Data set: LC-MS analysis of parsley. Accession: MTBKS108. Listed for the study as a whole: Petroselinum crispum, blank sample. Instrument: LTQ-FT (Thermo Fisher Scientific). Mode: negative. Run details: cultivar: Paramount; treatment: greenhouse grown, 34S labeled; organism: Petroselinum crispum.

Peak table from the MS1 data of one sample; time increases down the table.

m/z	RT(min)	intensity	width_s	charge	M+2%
1079.4535	54.04	2.0e4	38	1	-
471.1298	54.12	4.9e4	34	1	-
481.2302	54.12	4.1e4	22	-	-
997.2983	54.12	3.4e4	26	1	-
991.3463	54.12	1.8e4	34	-	-
361.1874	54.12	1.0e4	21	-	-
863.3344	54.23	1.2e5	25	1	-
537.1616	54.23	1.2e5	21	1	-
921.3159	54.23	4.9e4	39	1	17
995.4117	54.23	3.5e4	38	1	-
981.3380	54.23	2.5e4	30	1	-
759.2145	54.23	2.1e4	42	-	-
967.3245	54.23	1.4e4	62	1	-
803.2009	54.32	7.0e4	25	1	-
877.2764	54.32	6.1e4	21	1	-
573.1253	54.32	5.5e4	25	1	10
617.2609	54.32	5.3e4	25	1	-
529.1355	54.32	4.4e4	25	1	-
721.1779	54.32	3.8e4	39	1	-
637.2726	54.32	2.3e4	14	-	-
1011.2738	54.32	1.6e4	21	-	-
677.1870	54.32	1.6e4	34	-	-
679.2660	54.32	1.4e4	21	-	-
795.1783	54.39	9.1e4	25	1	14
739.3396	54.39	5.7e4	34	-	-
781.2890	54.39	3.9e4	23	-	-
751.1867	54.39	3.5e4	21	-	-
547.1451	54.39	3.1e4	25	-	-
666.1887	54.39	3.0e4	17	2	-
813.2222	54.39	2.6e4	25	1	-
487.2540	54.39	1.1e4	37	-	-
587.1409	54.46	4.0e4	39	1	-
733.2345	54.46	4.0e4	17	-	-
593.6712	54.46	3.6e4	22	-	-
1231.3314	54.46	3.5e4	27	-	-
1087.5326	54.46	3.0e4	17	-	-
437.2398	54.46	2.1e4	23	-	-
483.2461	54.46	1.6e4	29	-	-
827.2033	54.46	1.3e4	27	-	-
579.2295	54.54	9.7e4	23	1	-
